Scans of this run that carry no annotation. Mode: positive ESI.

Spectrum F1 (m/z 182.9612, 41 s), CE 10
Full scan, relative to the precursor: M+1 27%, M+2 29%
(99.9777, 59)
(112.9219, 100)
(119.9637, 32)
(120.9519, 55)
(127.9754, 80)
(129.1077, 32)
(129.9261, 40)
(135.8811, 34)

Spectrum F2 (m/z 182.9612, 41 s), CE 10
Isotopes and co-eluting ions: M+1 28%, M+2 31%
(76.7900, 75)
(90.8853, 100)
(140.1951, 100)

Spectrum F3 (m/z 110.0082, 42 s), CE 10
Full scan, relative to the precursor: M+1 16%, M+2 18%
(53.0169, 24)
(66.4346, 100)
(68.0961, 21)
(86.8596, 23)
(91.1330, 21)
(105.8561, 21)

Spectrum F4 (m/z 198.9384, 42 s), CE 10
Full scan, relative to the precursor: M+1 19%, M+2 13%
(84.9808, 54)
(100.9536, 54)
(102.9443, 38)
(113.8632, 30)
(120.9542, 44)
(120.9687, 28)
(138.9687, 38)
(152.1773, 100)
(153.1013, 30)
(171.1105, 52)

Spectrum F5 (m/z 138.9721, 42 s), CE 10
(58.4399, 93)
(76.5049, 100)
(87.4317, 93)
(88.2776, 93)
(123.0228, 93)
(136.5779, 93)

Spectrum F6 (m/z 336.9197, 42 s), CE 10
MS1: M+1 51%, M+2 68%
(112.9191, 16)
(120.9066, 17)
(182.9644, 19)
(210.9020, 17)
(214.8270, 27)
(254.8920, 36)
(256.8899, 18)
(261.0820, 17)
(271.8948, 18)
(273.2905, 17)
(299.8899, 100)
(315.1711, 20)

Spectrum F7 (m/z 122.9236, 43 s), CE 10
(53.8892, 35)
(60.6886, 36)
(61.4619, 60)
(65.2623, 40)
(66.3414, 81)
(67.9616, 28)
(68.8285, 47)
(69.1825, 37)
(77.2110, 42)
(80.7203, 94)
(84.3742, 92)
(91.0995, 79)
(93.1584, 49)
(96.3670, 38)
(98.6875, 62)
(103.2853, 49)
(105.6161, 100)
(105.6366, 64)
(108.9709, 36)

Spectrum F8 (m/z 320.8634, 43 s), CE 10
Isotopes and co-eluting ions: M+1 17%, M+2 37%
(74.0630, 36)
(112.0263, 100)
(122.9219, 37)
(170.9229, 80)
(235.7761, 34)
(240.8840, 46)

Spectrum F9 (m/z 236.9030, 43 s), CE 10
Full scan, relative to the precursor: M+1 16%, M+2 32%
(55.4373, 44)
(73.1512, 45)
(97.1891, 45)
(112.4262, 54)
(137.9212, 45)
(149.7701, 45)
(177.0948, 48)
(195.9087, 100)

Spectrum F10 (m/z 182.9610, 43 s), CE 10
(75.6131, 41)
(83.6071, 38)
(130.7472, 41)
(157.2487, 100)
(157.7684, 41)
(175.5789, 46)

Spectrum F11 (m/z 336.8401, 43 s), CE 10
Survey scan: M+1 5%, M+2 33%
(86.9039, 50)
(163.1280, 47)
(166.0720, 47)
(170.8657, 100)
(178.8846, 50)
(232.0021, 50)
(321.1148, 67)

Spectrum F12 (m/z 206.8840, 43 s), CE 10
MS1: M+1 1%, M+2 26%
(58.9301, 39)
(114.9375, 45)
(122.9239, 100)
(132.9023, 55)

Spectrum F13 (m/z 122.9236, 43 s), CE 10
(52.2572, 43)
(64.8799, 40)
(66.3801, 100)
(72.8862, 40)
(97.3194, 43)
(114.7881, 40)

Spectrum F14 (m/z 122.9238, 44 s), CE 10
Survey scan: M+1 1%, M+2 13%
(54.9241, 36)
(54.9802, 58)
(57.0328, 45)
(71.0618, 65)
(72.9165, 58)
(76.0182, 100)
(88.0603, 55)
(93.9344, 38)
(94.8950, 47)
(96.1009, 38)
(99.8897, 80)
(108.8663, 38)
(109.0708, 93)
(121.0773, 43)

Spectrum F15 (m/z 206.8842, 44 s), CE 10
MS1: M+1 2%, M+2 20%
(60.4755, 59)
(62.1594, 63)
(69.3625, 59)
(72.5620, 52)
(99.3106, 52)
(100.8816, 59)
(113.1623, 56)
(132.0109, 56)
(145.1468, 52)
(200.5539, 100)

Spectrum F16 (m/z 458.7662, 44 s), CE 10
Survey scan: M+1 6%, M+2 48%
(121.0062, 3)
(122.9244, 100)
(124.9209, 7)
(124.9254, 4)
(176.1219, 2)
(176.9471, 3)
(197.1640, 6)
(206.8864, 35)
(208.8807, 11)
(230.7361, 3)
(290.8426, 7)
(422.3538, 3)
(444.5426, 3)

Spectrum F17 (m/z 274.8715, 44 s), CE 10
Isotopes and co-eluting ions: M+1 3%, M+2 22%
(75.2561, 34)
(91.6007, 36)
(96.1716, 37)
(115.9618, 100)
(118.2119, 34)
(121.3949, 37)
(122.9237, 73)
(165.7625, 37)

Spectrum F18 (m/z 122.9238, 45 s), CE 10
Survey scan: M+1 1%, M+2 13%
(53.1666, 82)
(97.5985, 94)
(115.4427, 88)
(116.8815, 100)

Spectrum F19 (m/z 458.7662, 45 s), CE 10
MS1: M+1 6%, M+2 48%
(53.9118, 2)
(87.9627, 2)
(122.9240, 100)
(124.9205, 16)
(126.0449, 2)
(171.0886, 3)
(190.2129, 2)
(206.8840, 29)
(208.8829, 9)
(214.7682, 2)
(243.8917, 2)
(290.8442, 6)
(306.3489, 2)
(442.8941, 2)
(452.2505, 2)

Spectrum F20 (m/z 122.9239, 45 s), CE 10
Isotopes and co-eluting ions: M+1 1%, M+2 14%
(53.5114, 67)
(55.1366, 33)
(61.7053, 33)
(64.9943, 33)
(68.3833, 77)
(69.2511, 37)
(72.2719, 100)
(82.3311, 33)
(89.0998, 46)
(97.7578, 37)
(100.7696, 37)
(101.3202, 35)

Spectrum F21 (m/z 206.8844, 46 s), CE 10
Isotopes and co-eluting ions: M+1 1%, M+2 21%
(57.0830, 34)
(97.1283, 100)
(106.9638, 37)
(119.9816, 39)

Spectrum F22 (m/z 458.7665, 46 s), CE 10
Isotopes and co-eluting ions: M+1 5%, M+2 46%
(73.9020, 2)
(107.9674, 4)
(122.9236, 100)
(124.1461, 2)
(124.9214, 15)
(151.0989, 3)
(175.1748, 2)
(206.8846, 23)
(208.8837, 10)
(209.9536, 2)
(225.0229, 2)
(238.2388, 2)
(290.8421, 5)
(343.7935, 2)
(347.2839, 8)

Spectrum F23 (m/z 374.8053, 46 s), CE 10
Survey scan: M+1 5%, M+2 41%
(125.0942, 84)
(126.1230, 74)
(206.8842, 95)
(208.9736, 100)
(244.8598, 79)
(251.7679, 79)
(332.9756, 90)

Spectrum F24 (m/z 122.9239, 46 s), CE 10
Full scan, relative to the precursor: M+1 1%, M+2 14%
(64.0593, 100)
(81.7946, 41)
(109.7016, 38)

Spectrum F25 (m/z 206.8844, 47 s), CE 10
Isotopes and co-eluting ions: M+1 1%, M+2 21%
(68.9932, 100)
(72.9341, 94)
(86.9521, 88)
(97.0122, 88)
(130.9684, 94)
(140.9656, 94)

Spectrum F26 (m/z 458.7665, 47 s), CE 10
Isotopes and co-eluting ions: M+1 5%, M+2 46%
(60.0573, 23)
(74.9039, 20)
(122.9235, 33)
(122.9283, 60)
(141.8665, 39)
(157.0176, 20)
(172.8597, 34)
(222.9823, 100)
(235.9774, 20)
(245.9849, 24)
(251.0278, 24)
(368.0330, 39)
(374.0607, 51)
(417.1964, 27)

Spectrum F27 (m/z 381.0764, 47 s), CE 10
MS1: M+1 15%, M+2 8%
(53.9439, 21)
(109.9146, 39)
(131.9368, 46)
(212.8434, 31)
(220.0811, 30)
(240.9382, 34)
(292.9532, 51)
(319.0804, 21)
(333.8835, 21)
(372.3601, 28)
(381.0766, 100)

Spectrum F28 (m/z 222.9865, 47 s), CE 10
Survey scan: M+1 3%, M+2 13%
(89.1102, 24)
(111.9355, 24)
(117.1415, 24)
(204.8153, 100)

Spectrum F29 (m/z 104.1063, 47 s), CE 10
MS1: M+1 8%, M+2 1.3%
(51.4644, 20)
(52.0854, 16)
(53.7549, 15)
(66.7450, 15)
(67.5544, 14)
(77.6138, 14)
(86.7661, 15)
(90.3232, 15)
(104.1039, 100)

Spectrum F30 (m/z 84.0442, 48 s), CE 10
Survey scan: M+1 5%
(79.8525, 100)

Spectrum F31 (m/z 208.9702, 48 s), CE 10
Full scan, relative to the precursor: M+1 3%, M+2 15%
(62.0509, 48)
(109.9814, 66)
(166.0309, 100)
(180.8046, 48)
(204.8274, 76)

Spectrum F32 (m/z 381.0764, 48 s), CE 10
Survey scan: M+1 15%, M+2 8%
(76.9632, 17)
(145.9681, 16)
(149.9676, 20)
(154.0235, 19)
(197.9728, 31)
(213.0051, 38)
(233.9323, 26)
(234.9870, 47)
(243.9910, 33)
(245.9852, 22)
(381.0775, 100)

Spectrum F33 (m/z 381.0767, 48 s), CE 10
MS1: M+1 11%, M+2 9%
(153.8036, 20)
(185.0199, 16)
(191.0653, 11)
(209.9810, 28)
(241.0019, 16)
(273.9955, 19)
(284.1300, 12)
(306.9755, 17)
(320.0238, 12)
(325.6705, 31)
(340.0273, 15)
(346.0247, 25)
(364.0314, 49)
(365.0911, 30)
(381.0795, 100)

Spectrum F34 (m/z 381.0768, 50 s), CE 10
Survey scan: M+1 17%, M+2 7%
(75.1064, 41)
(83.9515, 38)
(101.1245, 38)
(109.1306, 77)
(134.0411, 82)
(158.0078, 58)
(174.9647, 38)
(211.0145, 67)
(220.8752, 59)
(260.9390, 41)
(268.7239, 100)
(278.1966, 72)
(307.3713, 36)
(345.6965, 49)
(363.9417, 36)
(364.0483, 41)
(379.4113, 38)
(381.0800, 38)

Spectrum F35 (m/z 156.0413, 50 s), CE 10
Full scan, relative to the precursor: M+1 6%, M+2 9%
(79.9316, 48)
(96.9606, 100)
(113.9599, 48)
(140.0692, 100)

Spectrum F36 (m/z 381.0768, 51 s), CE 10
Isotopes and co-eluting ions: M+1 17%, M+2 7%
(98.9742, 34)
(145.1011, 23)
(170.9002, 26)
(183.0201, 30)
(222.0504, 38)
(232.9757, 52)
(262.9853, 39)
(279.0146, 16)
(337.0960, 18)
(381.0773, 100)

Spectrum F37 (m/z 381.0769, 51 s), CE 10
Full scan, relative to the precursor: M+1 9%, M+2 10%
(91.9484, 5)
(95.1190, 6)
(140.9308, 8)
(219.0412, 10)
(234.0957, 6)
(277.0614, 13)
(294.9825, 10)
(323.2056, 6)
(330.9687, 14)
(356.0505, 8)
(381.0751, 100)

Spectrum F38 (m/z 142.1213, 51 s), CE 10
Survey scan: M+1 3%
(63.7425, 11)
(78.5675, 11)
(100.0064, 20)
(112.4536, 11)
(118.6115, 10)
(142.1206, 100)

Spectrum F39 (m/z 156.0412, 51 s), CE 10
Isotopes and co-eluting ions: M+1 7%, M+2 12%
(70.9386, 100)
(93.9739, 64)
(97.0671, 56)
(116.9765, 100)

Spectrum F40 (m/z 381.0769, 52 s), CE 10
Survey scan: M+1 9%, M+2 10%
(59.0278, 1)
(120.1500, 1)
(139.8383, 1)
(148.9528, 1)
(160.1153, 1)
(181.2045, 1)
(192.9504, 1)
(201.0139, 2)
(223.0805, 2)
(298.8856, 2)
(313.1530, 1)
(359.6616, 4)
(381.0764, 100)

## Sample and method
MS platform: Waters SYNAPT G2-S
